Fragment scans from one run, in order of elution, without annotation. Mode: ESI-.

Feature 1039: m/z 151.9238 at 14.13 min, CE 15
mz,intensity
51.6947,999

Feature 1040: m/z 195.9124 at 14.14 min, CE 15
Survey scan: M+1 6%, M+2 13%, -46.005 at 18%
mz,intensity
78.5760,224
131.8960,388
132.9056,283
149.9084,999

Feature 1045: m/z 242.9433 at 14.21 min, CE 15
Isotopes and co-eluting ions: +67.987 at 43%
mz,intensity
78.9612,306
99.9283,428
137.9346,550
140.9143,469
146.9618,693
149.8971,449
150.9102,428
151.8978,999
152.9114,306
208.8741,550
209.8689,938
225.8669,408
226.8704,245
226.8767,857
227.8550,652
227.8623,612
227.8755,489

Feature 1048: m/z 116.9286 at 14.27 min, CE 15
mz,intensity
99.9259,532
116.9288,999

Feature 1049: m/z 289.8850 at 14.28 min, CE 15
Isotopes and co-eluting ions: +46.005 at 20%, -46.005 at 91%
mz,intensity
127.9226,190
128.0430,619
144.8991,215
147.8905,658
206.9015,392
207.8575,683
208.8658,626
219.9512,215
225.8700,999
226.8739,981
227.8484,405
227.8808,420
227.8893,244
229.2285,215
245.8576,619

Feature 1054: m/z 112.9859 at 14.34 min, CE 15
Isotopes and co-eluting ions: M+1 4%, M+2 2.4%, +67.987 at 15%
mz,intensity
96.2056,999

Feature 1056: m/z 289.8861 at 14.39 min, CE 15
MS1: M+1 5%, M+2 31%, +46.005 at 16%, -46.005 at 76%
mz,intensity
100.9447,464
155.9529,147
165.8995,302
165.9052,238
176.8741,179
208.8548,122
208.8658,369
208.8938,171
209.8776,285
225.8675,244
226.8628,139
227.8491,999
227.8762,75
227.8824,386
244.8911,424
245.8580,147

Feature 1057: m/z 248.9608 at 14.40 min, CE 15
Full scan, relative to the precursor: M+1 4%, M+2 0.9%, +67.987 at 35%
mz,intensity
112.9828,291
135.9141,490
136.9231,999
152.9179,272
166.8725,272
168.8610,890
186.8798,527
217.8153,599
233.1558,708

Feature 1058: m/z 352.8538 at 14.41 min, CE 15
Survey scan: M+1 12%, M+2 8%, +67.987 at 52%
mz,intensity
111.9768,290
128.8744,305
128.8966,342
130.8907,230
146.9385,223
148.8980,449
149.9086,513
150.9082,213
150.9162,999
151.9224,331
166.9093,454
172.8624,476
175.0013,260
195.9107,338
196.9136,275
202.8603,558
204.8531,179
239.8983,418
239.9081,193
256.8502,216
278.8700,223
294.8329,230

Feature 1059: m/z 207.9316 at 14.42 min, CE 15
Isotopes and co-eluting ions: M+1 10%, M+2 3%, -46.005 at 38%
mz,intensity
101.9405,954
145.9325,999

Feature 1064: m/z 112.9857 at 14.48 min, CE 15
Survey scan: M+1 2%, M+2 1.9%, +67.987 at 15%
mz,intensity
99.9260,999

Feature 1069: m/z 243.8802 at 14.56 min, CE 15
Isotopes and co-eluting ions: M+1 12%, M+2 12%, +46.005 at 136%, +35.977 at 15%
mz,intensity
134.9551,409
146.9648,999
200.8815,409
208.8635,318
224.8828,363

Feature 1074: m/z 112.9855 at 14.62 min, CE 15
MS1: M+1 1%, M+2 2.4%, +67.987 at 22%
mz,intensity
99.9215,999

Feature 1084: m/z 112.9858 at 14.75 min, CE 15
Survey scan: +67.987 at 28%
mz,intensity
99.9239,858
99.9276,999

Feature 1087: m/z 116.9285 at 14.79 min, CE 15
mz,intensity
98.9260,666
116.9291,999

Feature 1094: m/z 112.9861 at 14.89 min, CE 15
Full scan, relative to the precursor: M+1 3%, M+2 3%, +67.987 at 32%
mz,intensity
99.9244,999

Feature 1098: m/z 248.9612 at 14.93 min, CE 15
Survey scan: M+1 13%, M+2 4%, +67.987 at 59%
mz,intensity
101.9288,517
147.8927,792
152.9166,482
167.8723,861
176.9317,723
228.8851,999

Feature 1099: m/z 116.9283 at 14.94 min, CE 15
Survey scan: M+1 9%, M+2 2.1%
mz,intensity
99.9256,999

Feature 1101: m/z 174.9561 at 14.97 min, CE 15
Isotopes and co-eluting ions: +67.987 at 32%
mz,intensity
74.9778,999
82.6421,791
158.8944,666

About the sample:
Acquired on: Waters SYNAPT G2-S
